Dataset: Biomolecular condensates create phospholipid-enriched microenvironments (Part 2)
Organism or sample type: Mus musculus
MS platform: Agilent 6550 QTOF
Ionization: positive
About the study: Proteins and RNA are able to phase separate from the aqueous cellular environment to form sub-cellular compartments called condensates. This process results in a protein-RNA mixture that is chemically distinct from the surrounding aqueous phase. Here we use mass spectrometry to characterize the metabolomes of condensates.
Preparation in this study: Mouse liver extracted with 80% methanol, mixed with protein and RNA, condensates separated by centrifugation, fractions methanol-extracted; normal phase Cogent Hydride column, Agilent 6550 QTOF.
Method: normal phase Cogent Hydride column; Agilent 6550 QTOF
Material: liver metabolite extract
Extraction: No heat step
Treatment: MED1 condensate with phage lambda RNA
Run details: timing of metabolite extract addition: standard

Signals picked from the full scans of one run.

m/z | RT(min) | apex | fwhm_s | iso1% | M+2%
330.2 | 9.30 | 2.0e4 | 8 | - | -
444.3 | 9.30 | 2.0e4 | 8 | - | -
458.3 | 9.30 | 1.8e4 | 6 | - | -
458.4 | 9.30 | 1.8e4 | 6 | - | -
414.4 | 9.30 | 1.7e4 | 6 | - | -
404.3 | 9.30 | 1.7e4 | 6 | - | -
428.3 | 9.30 | 1.6e4 | 5 | - | -
400.3 | 9.30 | 1.5e4 | 5 | - | -
446.3 | 9.30 | 1.5e4 | 4 | - | -
472.4 | 9.30 | 1.4e4 | 5 | - | -
149.0 | 9.30 | 1.4e4 | 5 | - | -
174.1 | 9.32 | 3.7e4 | 11 | - | -
402.3 | 9.32 | 2.5e4 | 10 | - | -
372.3 | 9.32 | 2.2e4 | 8 | - | -
444.4 | 9.32 | 2.1e4 | 8 | - | -
344.2 | 9.32 | 2.1e4 | 8 | - | -
332.2 | 9.32 | 2.0e4 | 7 | - | -
404.3 | 9.32 | 1.9e4 | 8 | - | -
446.3 | 9.32 | 1.7e4 | 6 | - | -
460.4 | 9.32 | 1.3e4 | 5 | - | -
647.1 | 9.34 | 2.2e4 | 6 | - | -
358.1 | 9.34 | 2.2e4 | 9 | - | -
188.1 | 9.34 | 1.5e4 | 8 | - | -
190.1 | 9.40 | 3.2e4 | 18 | - | -
703.0 | 9.40 | 1.9e4 | 6 | - | -
452.1 | 9.42 | 1.9e4 | 6 | - | -
227.2 | 9.45 | 2.0e4 | 9 | - | -
306.1 | 9.49 | 3.7e4 | 8 | - | -
241.2 | 9.49 | 2.6e4 | 27 | - | -
313.3 | 9.49 | 2.1e4 | 20 | - | -
701.0 | 9.49 | 1.9e4 | 7 | - | -
285.2 | 9.50 | 2.1e4 | 20 | - | -
283.3 | 9.50 | 1.8e4 | 9 | - | -
643.1 | 9.50 | 1.8e4 | 14 | - | -
654.3 | 9.50 | 1.7e4 | 18 | - | -
255.2 | 9.52 | 2.5e4 | 24 | - | -
271.2 | 9.52 | 1.9e4 | 14 | - | -
297.3 | 9.52 | 1.6e4 | 12 | - | -
306.1 | 9.52 | 1.5e4 | 12 | - | -
269.2 | 9.54 | 2.5e4 | 23 | - | -
222.1 | 9.54 | 2.1e4 | 17 | - | -
268.1 | 9.54 | 2.1e4 | 9 | - | -
236.1 | 9.54 | 2.0e4 | 34 | - | -
299.3 | 9.54 | 1.9e4 | 26 | - | -
415.2 | 9.54 | 1.8e4 | 12 | - | -
318.3 | 9.54 | 1.6e4 | 6 | - | -
176.1 | 9.55 | 3.0e4 | 63 | - | -
251.0 | 9.55 | 2.5e4 | 35 | - | -
122.1 | 9.55 | 2.4e4 | 18 | - | -
274.1 | 9.55 | 1.7e4 | 24 | - | -
283.3 | 9.55 | 1.6e4 | 6 | - | -
177.1 | 9.57 | 3.3e4 | 17 | - | -
287.2 | 9.57 | 2.1e4 | 5 | - | -
61.0 | 9.57 | 2.0e4 | 12 | - | -
262.1 | 9.57 | 1.9e4 | 9 | - | -
121.1 | 9.59 | 2.6e4 | 54 | - | -
333.1 | 9.59 | 2.6e4 | 5 | - | -
364.1 | 9.59 | 1.9e4 | 4 | - | -
147.1 | 9.59 | 1.9e4 | 9 | - | -
210.1 | 9.59 | 1.5e4 | 8 | - | -
279.1 | 9.60 | 3.7e4 | 7 | - | -
134.1 | 9.64 | 3.5e4 | 7 | - | -
213.2 | 9.64 | 2.8e4 | 30 | - | -
219.1 | 9.64 | 2.3e4 | 4 | - | -
146.1 | 9.69 | 2.9e4 | 21 | - | -
656.1 | 9.70 | 3.4e4 | 4 | - | -
104.1 | 9.72 | 3.1e4 | 9 | - | -
201.1 | 9.73 | 3.3e4 | 4 | - | -
313.1 | 9.79 | 2.5e4 | 4 | - | -
386.1 | 9.87 | 3.6e4 | 14 | - | -
656.1 | 9.87 | 2.5e4 | 5 | - | -
89.1 | 9.88 | 2.7e4 | 9 | - | -
86.1 | 9.95 | 1.8e4 | 4 | - | -
205.1 | 9.97 | 2.1e4 | 4 | - | -
106.0 | 10.00 | 3.6e4 | 6 | - | -
203.1 | 10.03 | 3.3e4 | 6 | - | -
703.6 | 10.13 | 3.6e4 | 7 | - | -
340.1 | 10.13 | 3.1e4 | 5 | - | -
291.2 | 10.15 | 2.4e4 | 13 | - | -
224.1 | 10.15 | 2.1e4 | 6 | - | -
176.1 | 10.16 | 2.3e4 | 7 | - | -
131.1 | 10.18 | 3.3e4 | 23 | - | -
503.5 | 10.18 | 3.1e4 | 7 | - | -
59.1 | 10.20 | 2.6e4 | 9 | - | -
261.1 | 10.20 | 1.8e4 | 4 | - | -
306.1 | 10.23 | 3.1e4 | 7 | - | -
262.2 | 10.23 | 2.4e4 | 5 | - | -
240.1 | 10.27 | 2.8e4 | 5 | - | -
583.1 | 10.28 | 2.8e4 | 5 | - | -
173.1 | 10.30 | 3.2e4 | 11 | - | -
568.3 | 10.31 | 3.0e4 | 4 | - | -
84.0 | 10.46 | 3.7e4 | 7 | - | -
291.1 | 10.48 | 2.5e4 | 4 | - | -
333.1 | 10.53 | 2.8e4 | 5 | - | -
130.1 | 10.53 | 2.7e4 | 4 | - | -
131.1 | 10.60 | 3.6e4 | 11 | - | -
249.1 | 10.60 | 3.3e4 | 9 | - | -
60.0 | 10.60 | 2.8e4 | 11 | - | -
173.1 | 10.63 | 3.0e4 | 14 | - | -
351.2 | 10.64 | 3.5e4 | 32 | - | -
242.3 | 10.66 | 3.0e4 | 7 | - | -
161.1 | 10.96 | 3.6e4 | 23 | - | -
316.2 | 11.21 | 3.6e4 | 5 | - | -
268.2 | 11.22 | 2.8e4 | 4 | - | -
222.1 | 11.26 | 3.6e4 | 21 | - | -
191.1 | 11.27 | 3.6e4 | 6 | - | -
426.0 | 11.31 | 3.1e4 | 4 | - | -
145.1 | 11.36 | 3.7e4 | 9 | - | -
159.1 | 11.37 | 3.5e4 | 16 | - | -
269.2 | 11.37 | 2.5e4 | 4 | - | -
200.1 | 11.37 | 2.3e4 | 4 | - | -
60.0 | 11.42 | 2.3e4 | 21 | - | -
224.1 | 11.46 | 2.9e4 | 10 | - | -
238.2 | 11.47 | 1.9e4 | 6 | - | -
254.2 | 11.51 | 2.5e4 | 6 | - | -
172.0 | 11.51 | 2.0e4 | 5 | - | -
353.2 | 11.51 | 1.8e4 | 4 | - | -
60.1 | 11.52 | 3.2e4 | 8 | - | -
196.1 | 11.54 | 3.3e4 | 12 | - | -
224.2 | 11.54 | 1.9e4 | 7 | - | -
307.6 | 11.55 | 2.3e4 | 7 | - | -
387.1 | 11.55 | 2.1e4 | 5 | - | -
252.2 | 11.55 | 1.8e4 | 8 | - | -
210.2 | 11.57 | 2.2e4 | 9 | - | -
153.1 | 11.57 | 1.7e4 | 4 | - | -
260.2 | 11.59 | 3.3e4 | 7 | - | -
192.2 | 11.62 | 2.8e4 | 4 | - | -
508.2 | 11.64 | 3.2e4 | 5 | - | -
486.1 | 11.69 | 2.4e4 | 5 | - | -
198.2 | 11.74 | 2.7e4 | 21 | - | -
739.2 | 11.75 | 2.2e4 | 5 | - | -
681.2 | 11.77 | 2.0e4 | 7 | - | -
60.0 | 11.79 | 1.7e4 | 61 | - | -
274.2 | 11.85 | 1.7e4 | 5 | - | -
905.1 | 11.87 | 1.3e4 | 5 | - | -
309.0 | 11.92 | 3.2e4 | 104 | - | -
168.1 | 11.92 | 2.9e4 | 8 | - | -
921.2 | 11.94 | 2.9e4 | 34 | - | -
915.2 | 11.94 | 2.4e4 | 41 | - | -
317.1 | 11.95 | 1.8e4 | 63 | - | -
609.1 | 11.95 | 1.2e4 | 11 | - | -
297.1 | 11.97 | 1.6e4 | 6 | - | -
204.1 | 11.97 | 1.5e4 | 4 | - | -
247.1 | 12.02 | 1.3e4 | 17 | - | -
132.1 | 12.05 | 1.7e4 | 6 | - | -
473.3 | 12.20 | 2.0e4 | 78 | - | -
695.4 | 12.25 | 2.4e4 | 99 | - | -
304.2 | 12.32 | 3.4e4 | 10 | - | -
901.2 | 12.41 | 2.4e4 | 39 | - | -
170.1 | 12.55 | 1.7e4 | 5 | - | -
785.2 | 12.55 | 1.7e4 | 5 | - | -
235.1 | 12.56 | 1.9e4 | 4 | - | -
744.1 | 12.61 | 1.8e4 | 6 | - | -
366.2 | 12.65 | 1.9e4 | 65 | - | -
124.1 | 12.65 | 1.5e4 | 7 | - | -
915.2 | 12.78 | 1.8e4 | 35 | - | -
901.2 | 13.06 | 2.6e4 | 90 | - | -
222.1 | 13.06 | 1.6e4 | 10 | - | -
332.2 | 13.36 | 2.7e4 | 5 | - | -
321.1 | 13.47 | 2.4e4 | 157 | - | -
329.1 | 13.52 | 2.5e4 | 74 | - | -
276.1 | 13.62 | 3.0e4 | 6 | - | -
159.1 | 13.67 | 2.0e4 | 24 | - | -
288.1 | 13.72 | 3.5e4 | 7 | - | -
372.1 | 13.79 | 1.8e4 | 9 | - | -
426.1 | 13.95 | 2.3e4 | 4 | - | -
233.1 | 14.13 | 2.8e4 | 186 | - | -
372.1 | 14.65 | 2.5e4 | 24 | - | -
321.1 | 15.00 | 2.3e4 | 26 | - | -
104.1 | 15.34 | 2.7e4 | 6 | - | -
440.1 | 15.34 | 2.2e4 | 4 | - | -
233.1 | 15.56 | 2.4e4 | 23 | - | -
119.1 | 16.48 | 3.5e4 | 18 | - | -
174.1 | 16.88 | 3.4e4 | 302 | - | -
385.1 | 17.10 | 2.4e4 | 11 | - | -
385.1 | 17.61 | 2.3e4 | 11 | - | -
368.1 | 18.85 | 1.4e4 | 11 | - | -
629.2 | 18.88 | 2.1e4 | 72 | - | -
350.2 | 18.98 | 1.0e4 | 29 | - | -
368.1 | 19.03 | 1.5e4 | 10 | - | -
187.1 | 19.03 | 1.3e4 | 76 | - | -
695.3 | 19.03 | 1.1e4 | 23 | - | -
651.1 | 19.21 | 2.1e4 | 59 | - | -
338.1 | 19.21 | 1.3e4 | 32 | - | -
81.0 | 19.21 | 9.4e3 | 8 | - | -
695.4 | 19.23 | 1.2e4 | 25 | - | -
673.1 | 19.31 | 1.5e4 | 36 | - | -
343.1 | 19.35 | 1.2e4 | 30 | - | -
176.1 | 19.38 | 1.0e4 | 29 | - | -
393.1 | 19.45 | 1.2e4 | 42 | - | -
368.1 | 19.48 | 1.6e4 | 92 | - | -
206.1 | 19.69 | 2.3e4 | 15 | - | -
331.1 | 19.71 | 3.3e4 | 108 | - | -
249.1 | 19.71 | 1.0e4 | 8 | - | -
922.0 | 20.36 | 1.3e4 | 100 | - | -
358.0 | 20.75 | 1.4e4 | 11 | - | -
371.1 | 21.05 | 1.8e4 | 145 | - | -
321.1 | 21.56 | 3.0e4 | 185 | - | -
129.1 | 21.89 | 1.2e4 | 7 | - | -
129.1 | 22.04 | 1.3e4 | 94 | - | -
